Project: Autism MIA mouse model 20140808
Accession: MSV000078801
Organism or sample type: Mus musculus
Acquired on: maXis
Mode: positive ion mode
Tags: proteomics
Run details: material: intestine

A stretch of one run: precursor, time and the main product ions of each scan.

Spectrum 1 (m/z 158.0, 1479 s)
Product m/z|I
134.0|100
98.0|83
143.0|64
125.0|44
107.0|42
135.0|40
140.0|40
116.5|37
107.0|36
116.0|36
117.0|34
145.5|34
117.0|34
134.5|33
153.5|32
125.5|31
155.0|31
90.1|30
139.0|26
109.3|24
139.0|24
118.0|23
112.0|20
156.1|19
117.1|14
108.6|13
143.4|10
143.9|10

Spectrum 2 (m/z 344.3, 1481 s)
Product m/z|I
344.3|100
326.3|55
301.1|47
266.3|46
325.5|46
275.9|45
264.6|43
294.1|43
184.1|42
272.4|40
305.2|40
292.6|40
326.3|40
327.3|38
112.3|37
184.1|37
280.9|37
299.0|37
140.2|36
269.9|35
284.3|35
163.1|34
313.1|34
152.9|34
297.0|33
331.1|33
217.0|32
284.3|32

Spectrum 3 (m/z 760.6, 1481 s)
Product m/z|I
184.1|100
760.2|37
320.3|36
519.8|33
661.7|32
651.2|29
699.3|29
672.3|28
280.1|27
595.3|27
649.1|25
760.6|25
618.9|25
760.5|25
650.8|24
177.3|23
299.1|23
756.5|23
692.7|21
694.2|21
665.7|20
552.7|18
475.2|18
80.9|17
599.2|17
618.8|16
625.8|14
752.1|14

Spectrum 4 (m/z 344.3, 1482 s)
Product m/z|I
344.3|100
284.3|46
266.3|42
244.1|31
317.3|30
120.3|28
207.0|28
243.9|28
150.3|27
300.0|26
332.8|26
185.0|26
221.6|26
250.4|26
287.9|26
266.1|25
267.3|25
296.9|25
324.2|25
153.1|25
238.9|25
289.9|25
229.1|24
306.3|24
262.8|23
301.1|23
324.0|23
320.9|23

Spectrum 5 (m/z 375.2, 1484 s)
Product m/z|I
375.2|100
372.9|51
327.9|49
331.4|48
352.9|48
286.2|47
195.4|46
267.4|46
310.9|46
323.2|46
322.0|45
173.0|44
305.9|44
264.6|41
118.1|39
300.2|39
335.9|39
239.9|38
358.9|38
314.8|38
338.9|38
328.9|37
336.4|37
261.9|36
155.1|33
229.2|33
313.2|32
256.6|31

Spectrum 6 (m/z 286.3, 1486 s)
Product m/z|I
286.3|100
268.3|90
269.3|58
269.9|44
270.3|29
151.0|26
258.9|26
260.9|26
268.5|26
212.9|25
245.3|25
264.8|25
255.9|24
176.9|24
238.7|24
214.1|24
201.0|23
261.2|23
165.0|23
203.2|22
211.9|22
282.9|22
71.1|21
199.9|21
53.7|21
244.2|21
257.1|21
139.3|20

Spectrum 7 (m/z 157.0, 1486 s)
Product m/z|I
134.0|100
116.0|48
125.0|48
141.0|46
136.0|45
139.0|44
143.0|44
134.9|40
145.5|40
107.0|40
143.5|38
126.0|37
135.0|37
118.0|35
136.9|35
125.0|34
117.0|32
123.5|32
152.9|32
107.0|30
109.0|7
157.2|6

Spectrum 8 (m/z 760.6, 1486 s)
Product m/z|I
184.1|100
760.6|99
417.5|46
483.3|38
641.8|29
301.2|27
522.4|27
737.2|26
297.1|25
583.3|25
299.1|24
715.2|24
758.6|24
475.2|24
642.2|24
662.8|24
756.5|24
387.1|23
630.2|23
522.3|21
596.3|21
739.4|19
231.1|19
739.3|19
724.7|18
730.1|18
431.0|17
716.7|16

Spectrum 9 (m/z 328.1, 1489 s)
Product m/z|I
328.1|100
288.1|26
289.6|25
271.9|23
55.7|22
268.6|22
289.1|22
310.6|21
186.9|21
227.1|21
249.1|21
309.4|20
310.1|20
268.1|20
245.1|20
247.1|20
289.4|20
326.2|20
287.1|19
238.1|19
257.6|19
96.1|18
263.9|18
298.1|17
308.9|17
326.1|17
281.2|17
285.0|17

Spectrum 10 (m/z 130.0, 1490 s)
Product m/z|I
116.9|100
119.9|49
88.5|48
77.1|39
89.0|32
47.2|29
130.0|18
125.4|13

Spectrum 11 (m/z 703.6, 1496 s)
Product m/z|I
184.1|100
703.6|30
453.0|29
594.8|27
436.7|24
557.8|22
543.8|21
185.1|20
555.8|20
640.0|20
135.0|20
640.4|20
156.1|19
253.1|17
560.7|17
624.2|16
556.3|16
694.4|16
74.1|15
543.7|15
573.3|15
445.3|15
522.4|14
642.2|14
703.6|14
675.6|13
484.9|13
495.9|13

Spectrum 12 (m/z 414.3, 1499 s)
Product m/z|I
414.3|100
337.2|79
330.4|72
343.3|60
254.9|59
371.8|54
181.0|51
366.6|51
242.2|49
359.1|48
143.0|45
282.9|45
326.1|45
374.1|45
161.1|43
144.1|42
229.0|42
309.0|42
280.9|41
402.6|41
329.6|41
361.8|41
388.9|41
348.9|40
366.2|39
93.0|38
321.2|37
388.9|37
